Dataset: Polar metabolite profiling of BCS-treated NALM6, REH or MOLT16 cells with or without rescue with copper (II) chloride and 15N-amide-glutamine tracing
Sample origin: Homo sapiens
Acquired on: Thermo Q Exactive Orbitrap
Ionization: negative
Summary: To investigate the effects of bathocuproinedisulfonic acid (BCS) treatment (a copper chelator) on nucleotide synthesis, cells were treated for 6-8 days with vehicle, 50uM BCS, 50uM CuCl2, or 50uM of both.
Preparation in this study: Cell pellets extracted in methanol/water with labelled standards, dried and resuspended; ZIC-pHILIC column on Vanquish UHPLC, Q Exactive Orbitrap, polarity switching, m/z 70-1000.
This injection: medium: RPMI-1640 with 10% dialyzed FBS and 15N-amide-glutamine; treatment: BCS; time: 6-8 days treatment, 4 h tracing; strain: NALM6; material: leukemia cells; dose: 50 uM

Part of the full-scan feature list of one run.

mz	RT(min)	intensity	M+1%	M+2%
395.172	5.76	5.1e6	-	-
205.975	5.76	3.1e6	-	-
228.014	5.81	1.7e7	-	-
272.003	5.84	4.7e6	-	-
164.990	5.86	1.1e7	-	-
758.967	5.86	4.7e6	-	-
269.040	5.86	2.9e6	-	-
181.993	5.89	5.3e7	-	-
130.089	5.89	5.6e6	-	-
89.025	5.89	4.5e6	-	-
258.095	5.89	3.7e6	-	-
138.004	5.91	3.6e7	6	-
625.950	5.91	2.1e7	-	-
364.992	5.91	1.2e7	-	-
380.987	5.91	1.1e7	-	-
426.938	5.91	1.1e7	-	-
182.011	5.91	8.7e6	-	-
394.755	5.91	5.3e6	19	-
178.993	5.91	5.1e6	-	-
257.872	5.91	4.3e6	-	-
321.985	5.91	3.6e6	-	-
274.001	5.91	3.3e6	-	-
379.979	5.91	3.3e6	-	-
148.996	5.91	3.2e6	-	-
182.996	5.93	3.8e6	-	-
137.106	5.93	2.9e6	-	-
121.001	5.96	5.4e6	-	-
183.001	5.96	4.6e6	-	-
153.994	5.96	4.4e6	-	-
94.981	5.96	3.1e6	-	-
165.998	5.96	2.9e6	-	-
167.006	5.98	5.4e6	-	-
395.175	6.08	3.0e6	-	-
335.017	6.10	4.2e6	-	-
367.007	6.10	8.8e6	-	-
173.011	6.25	4.4e6	-	-
111.010	6.25	2.9e6	-	-
143.000	6.27	5.0e6	-	-
245.972	6.27	3.6e6	-	-
276.988	6.32	1.6e7	6	-
394.944	6.32	7.9e6	-	-
87.885	6.32	4.4e6	-	-
395.174	6.32	2.9e6	15	-
391.034	6.32	2.9e6	-	-
129.021	6.35	9.4e6	-	-
173.010	6.35	5.5e6	-	-
112.990	6.35	4.3e6	-	-
99.009	6.35	3.6e6	-	-
138.003	6.42	1.3e7	-	-
245.972	6.44	1.0e7	-	-
277.944	6.44	5.6e6	-	-
364.991	6.44	7.7e6	13	6
274.001	6.44	5.0e6	-	-
153.994	6.44	2.9e6	-	-
306.986	6.67	1.5e8	13	8
790.938	6.67	1.1e8	34	22
276.988	6.67	1.9e7	12	7
124.000	6.67	1.3e7	-	-
110.993	6.67	7.4e6	-	-
394.944	6.67	6.8e6	-	-
394.938	6.67	6.8e6	13	6
277.944	6.67	6.7e6	-	-
625.950	6.67	5.3e6	-	-
87.885	6.67	4.8e6	-	-
426.938	6.67	3.6e6	24	13
154.964	6.67	3.5e6	-	-
182.011	6.67	3.0e6	-	-
129.021	6.69	4.7e6	-	-
276.988	6.81	8.9e6	-	-
394.944	6.81	5.0e6	-	-
758.966	6.86	8.8e6	33	21
351.012	6.86	3.0e6	-	-
138.003	6.91	5.6e6	-	-
362.994	7.13	4.1e7	15	-
275.014	7.13	3.1e7	12	4
129.021	7.13	4.7e6	-	-
245.016	7.13	3.3e6	9	5
364.991	7.21	1.1e8	16	9
101.025	7.21	4.1e6	-	-
321.001	7.21	3.1e6	12	8
163.026	7.21	2.9e6	-	-
363.039	7.21	2.8e6	14	46
173.010	7.23	1.5e7	-	-
128.037	7.23	3.7e6	5	-
75.009	7.26	1.4e7	-	-
114.058	7.26	4.8e6	-	-
172.027	7.26	4.0e6	-	-
383.048	7.26	3.1e6	-	-
138.988	7.28	4.4e7	6	-
229.987	7.28	2.5e7	11	10
181.993	7.28	1.4e7	8	4
138.003	7.28	8.6e6	-	-
228.014	7.28	8.6e6	12	31
138.021	7.28	6.7e6	-	-
110.993	7.28	6.2e6	-	-
122.993	7.28	5.5e6	-	-
273.977	7.28	5.5e6	-	-
182.011	7.28	4.8e6	-	-
89.025	7.28	3.2e6	-	-
272.003	7.28	3.2e6	14	-
